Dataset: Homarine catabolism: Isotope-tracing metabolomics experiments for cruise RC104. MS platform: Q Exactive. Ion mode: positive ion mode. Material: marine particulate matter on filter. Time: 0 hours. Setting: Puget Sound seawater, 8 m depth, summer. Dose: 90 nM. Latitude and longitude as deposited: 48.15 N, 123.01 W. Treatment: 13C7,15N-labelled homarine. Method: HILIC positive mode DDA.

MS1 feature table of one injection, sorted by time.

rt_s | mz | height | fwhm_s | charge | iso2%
818 | 256.9755 | 8.2e3 | 85 | - | -
818 | 104.9081 | 8.2e3 | 63 | - | -
818 | 179.0637 | 7.2e3 | 27 | - | -
819 | 123.0489 | 3.8e4 | 34 | - | -
819 | 304.9365 | 1.2e4 | 72 | - | -
819 | 160.1443 | 8.6e3 | 82 | - | -
819 | 164.6118 | 8.1e3 | 47 | - | -
820 | 280.1156 | 3.6e4 | 19 | - | -
820 | 223.0207 | 1.4e4 | 116 | - | -
820 | 311.9659 | 1.0e4 | 118 | - | -
820 | 222.0572 | 1.0e4 | 93 | - | -
820 | 558.9171 | 1.0e4 | 61 | - | -
820 | 359.1381 | 9.8e3 | 80 | - | -
820 | 382.9579 | 7.4e3 | 24 | - | -
822 | 221.0232 | 3.9e4 | 176 | - | -
822 | 154.0048 | 6.6e3 | 40 | - | -
823 | 237.0007 | 1.4e4 | 100 | - | -
823 | 186.9607 | 8.0e3 | 30 | - | -
823 | 197.9718 | 7.7e3 | 58 | - | -
825 | 261.9458 | 1.0e4 | 64 | - | -
825 | 269.9737 | 9.8e3 | 94 | - | -
825 | 62.9824 | 7.6e3 | 122 | - | -
826 | 253.9646 | 2.7e4 | 116 | - | -
826 | 280.6174 | 1.2e4 | 11 | - | -
826 | 181.9942 | 8.3e3 | 26 | - | -
826 | 499.9508 | 7.1e3 | 44 | - | -
826 | 268.9768 | 6.9e3 | 31 | - | -
826 | 256.1652 | 6.9e3 | 20 | - | -
826 | 159.0171 | 6.7e3 | 27 | - | -
828 | 219.9891 | 1.6e4 | 110 | - | -
829 | 496.9170 | 1.9e4 | 115 | - | -
829 | 215.0885 | 1.8e4 | 20 | - | -
829 | 642.8869 | 1.0e4 | 54 | - | -
829 | 210.0582 | 8.4e3 | 45 | - | -
829 | 409.9838 | 8.2e3 | 48 | - | -
829 | 119.0358 | 7.8e3 | 27 | - | -
829 | 111.5410 | 7.7e3 | 26 | - | -
829 | 142.1226 | 7.4e3 | 13 | - | -
829 | 286.9851 | 6.7e3 | 16 | - | -
830 | 160.0124 | 1.4e4 | 28 | - | -
830 | 308.9900 | 1.0e4 | 38 | - | -
830 | 301.9516 | 9.6e3 | 74 | - | -
830 | 127.0866 | 7.7e3 | 37 | - | -
830 | 222.9524 | 6.7e3 | 9 | - | -
832 | 95.0495 | 4.1e4 | 16 | - | -
832 | 517.8907 | 1.3e4 | 36 | - | -
832 | 114.1109 | 1.0e4 | 50 | - | -
832 | 123.0655 | 9.7e3 | 23 | - | -
832 | 280.0017 | 9.5e3 | 41 | - | -
832 | 214.0695 | 9.3e3 | 11 | - | -
832 | 669.8652 | 7.2e3 | 14 | - | -
833 | 123.0315 | 3.5e4 | 31 | - | -
833 | 164.0531 | 1.6e4 | 21 | - | -
833 | 220.9194 | 1.1e4 | 60 | - | -
833 | 283.9538 | 9.6e3 | 57 | - | -
833 | 139.0072 | 9.0e3 | 21 | - | -
833 | 252.1438 | 7.5e3 | 34 | - | -
833 | 61.0485 | 7.5e3 | 57 | - | -
833 | 117.0660 | 7.4e3 | 41 | - | -
833 | 354.9773 | 7.2e3 | 43 | - | -
833 | 89.0602 | 6.9e3 | 17 | - | -
833 | 240.1421 | 6.8e3 | 19 | - | -
835 | 255.9621 | 1.0e4 | 110 | - | -
835 | 139.0281 | 9.2e3 | 10 | - | -
835 | 178.0824 | 9.0e3 | 54 | - | -
835 | 345.9156 | 8.0e3 | 23 | - | -
835 | 199.1691 | 6.7e3 | 87 | - | -
835 | 132.9658 | 6.7e3 | 39 | - | -
836 | 198.0091 | 4.1e4 | 40 | - | -
836 | 171.9592 | 3.8e4 | 153 | - | -
836 | 247.9602 | 2.3e4 | 114 | - | -
836 | 236.9530 | 1.1e4 | 81 | - | -
836 | 294.9786 | 9.7e3 | 34 | - | -
836 | 254.9654 | 9.6e3 | 87 | - | -
836 | 468.9048 | 8.1e3 | 29 | - | -
838 | 284.9877 | 4.5e4 | 178 | - | -
838 | 233.9803 | 3.1e4 | 125 | - | -
838 | 345.9414 | 1.1e4 | 68 | - | -
838 | 186.9439 | 1.1e4 | 77 | - | -
838 | 208.1695 | 8.9e3 | 10 | - | -
838 | 324.9676 | 7.8e3 | 40 | - | -
838 | 243.2064 | 7.4e3 | 37 | - | -
838 | 648.8842 | 7.0e3 | 15 | - | -
839 | 142.0480 | 1.4e4 | 14 | - | -
839 | 352.2590 | 9.2e3 | 30 | - | -
839 | 196.9751 | 8.0e3 | 62 | - | -
840 | 120.9724 | 2.9e4 | 124 | - | -
840 | 223.9864 | 2.7e4 | 121 | - | -
840 | 154.9477 | 2.0e4 | 40 | - | -
840 | 125.0470 | 8.3e3 | 21 | - | -
840 | 101.0281 | 7.2e3 | 21 | - | -
842 | 303.9587 | 1.1e4 | 48 | - | -
842 | 95.0859 | 9.0e3 | 67 | - | -
842 | 113.0711 | 7.3e3 | 13 | - | -
842 | 129.0658 | 7.3e3 | 6 | - | -
842 | 153.0505 | 6.6e3 | 10 | - | -
843 | 232.9835 | 2.8e4 | 126 | - | -
843 | 163.0752 | 7.4e3 | 21 | - | -
844 | 166.0733 | 1.2e4 | 33 | - | -
844 | 212.9382 | 1.2e4 | 108 | - | -
844 | 434.9290 | 9.5e3 | 57 | - | -
844 | 426.9478 | 7.5e3 | 21 | - | -
844 | 316.9951 | 7.1e3 | 16 | - | -
846 | 346.9495 | 1.4e4 | 110 | - | -
846 | 390.9392 | 1.2e4 | 57 | - | -
846 | 222.0239 | 1.1e4 | 119 | - | -
846 | 543.9407 | 8.9e3 | 17 | - | -
846 | 642.8864 | 7.2e3 | 14 | - | -
846 | 295.9777 | 7.1e3 | 20 | - | -
846 | 452.9271 | 6.6e3 | 38 | - | -
847 | 181.0476 | 2.6e4 | 185 | - | -
847 | 142.0479 | 1.3e4 | 9 | - | -
847 | 499.9505 | 9.9e3 | 14 | - | -
847 | 416.9775 | 9.7e3 | 98 | - | -
847 | 164.6118 | 8.1e3 | 26 | - | -
847 | 304.9928 | 7.8e3 | 80 | - | -
847 | 134.0964 | 7.0e3 | 48 | - | -
849 | 253.9520 | 1.0e4 | 35 | - | -
849 | 663.8611 | 9.8e3 | 11 | - | -
849 | 183.0783 | 8.2e3 | 61 | - | -
849 | 123.0551 | 7.5e3 | 19 | - | -
849 | 350.0166 | 6.9e3 | 20 | - | -
849 | 145.0276 | 6.5e3 | 34 | - | -
850 | 212.9857 | 3.0e4 | 150 | - | -
850 | 684.2547 | 1.1e4 | 23 | - | -
850 | 163.5243 | 7.8e3 | 33 | - | -
852 | 123.3943 | 1.1e4 | 28 | - | -
852 | 203.9555 | 6.9e3 | 28 | - | -
852 | 454.9598 | 6.8e3 | 16 | - | -
853 | 238.9878 | 2.8e4 | 112 | - | -
853 | 183.0348 | 1.0e4 | 34 | - | -
853 | 196.9751 | 8.7e3 | 10 | - | -
853 | 176.0253 | 7.1e3 | 7 | - | -
853 | 167.0126 | 7.0e3 | 31 | - | -
853 | 131.0815 | 6.6e3 | 9 | - | -
855 | 240.9980 | 4.7e4 | 178 | - | -
855 | 239.9639 | 2.0e4 | 107 | - | -
855 | 272.1424 | 1.8e4 | 16 | - | -
855 | 198.0116 | 1.6e4 | 24 | - | -
855 | 97.0400 | 1.2e4 | 21 | - | -
855 | 171.1854 | 9.4e3 | 47 | - | -
855 | 229.1989 | 9.2e3 | 26 | - | -
855 | 123.0654 | 8.8e3 | 27 | - | -
855 | 290.2685 | 8.5e3 | 178 | - | -
855 | 158.1539 | 8.5e3 | 52 | - | -
855 | 86.0799 | 7.2e3 | 13 | - | -
855 | 337.9340 | 6.8e3 | 7 | - | -
856 | 328.9775 | 3.8e4 | 180 | - | -
856 | 96.0448 | 1.0e4 | 42 | - | -
856 | 181.1626 | 9.4e3 | 38 | - | -
856 | 186.9607 | 7.5e3 | 24 | - | -
856 | 91.5428 | 7.4e3 | 10 | - | -
856 | 120.0327 | 6.9e3 | 34 | - | -
856 | 188.9232 | 6.8e3 | 40 | - | -
856 | 101.0349 | 6.7e3 | 11 | - | -
857 | 123.0153 | 1.0e4 | 10 | - | -
857 | 109.1014 | 7.4e3 | 16 | - | -
859 | 320.1090 | 1.4e4 | 35 | - | -
859 | 141.1385 | 8.1e3 | 16 | - | -
859 | 113.0712 | 7.9e3 | 14 | - | -
859 | 222.1122 | 7.1e3 | 13 | - | -
859 | 112.0507 | 7.1e3 | 17 | - | -
859 | 409.9837 | 6.7e3 | 17 | - | -
859 | 140.0167 | 6.5e3 | 6 | - | -
860 | 334.0892 | 1.8e4 | 142 | - | -
860 | 319.1135 | 1.3e4 | 35 | - | -
860 | 125.0470 | 7.9e3 | 6 | - | -
862 | 282.9693 | 2.9e4 | 6 | - | -
862 | 468.9038 | 1.5e4 | 6 | - | -
862 | 142.0480 | 1.5e4 | 21 | - | -
862 | 199.1692 | 7.1e3 | 13 | - | -
863 | 284.0032 | 4.8e4 | 96 | 1 | 33
863 | 350.9643 | 2.2e4 | 10 | - | -
863 | 349.9677 | 1.2e4 | 16 | - | -
863 | 492.3232 | 6.6e3 | 13 | - | -
864 | 270.1478 | 1.6e4 | 6 | - | -
864 | 343.9707 | 1.1e4 | 13 | - | -
864 | 260.9874 | 1.1e4 | 11 | - | -
864 | 165.1466 | 8.7e3 | 81 | - | -
864 | 88.0220 | 8.4e3 | 33 | - | -
864 | 100.0509 | 7.6e3 | 11 | - | -
864 | 273.1264 | 7.1e3 | 27 | - | -
866 | 198.1276 | 1.0e4 | 26 | - | -
866 | 153.0505 | 8.4e3 | 16 | - | -
867 | 146.9802 | 5.0e4 | 405 | - | -
870 | 128.1433 | 8.9e3 | 17 | - | -
870 | 140.0817 | 8.5e3 | 35 | - | -
870 | 230.2475 | 7.0e3 | 17 | - | -
871 | 60.0581 | 4.2e4 | 44 | - | -
871 | 261.9967 | 3.5e4 | 35 | - | -
871 | 625.8393 | 1.6e4 | 40 | - | -
871 | 551.8723 | 1.5e4 | 30 | - | -
871 | 203.9940 | 1.1e4 | 35 | - | -
871 | 264.0315 | 1.1e4 | 15 | - | -
871 | 88.1125 | 8.0e3 | 24 | - | -
873 | 95.5459 | 2.5e4 | 21 | - | -
873 | 334.9716 | 1.3e4 | 10 | - | -
873 | 716.8332 | 8.5e3 | 13 | - | -
874 | 73.0766 | 4.6e4 | 6 | - | -
874 | 322.9461 | 4.4e4 | 58 | - | -
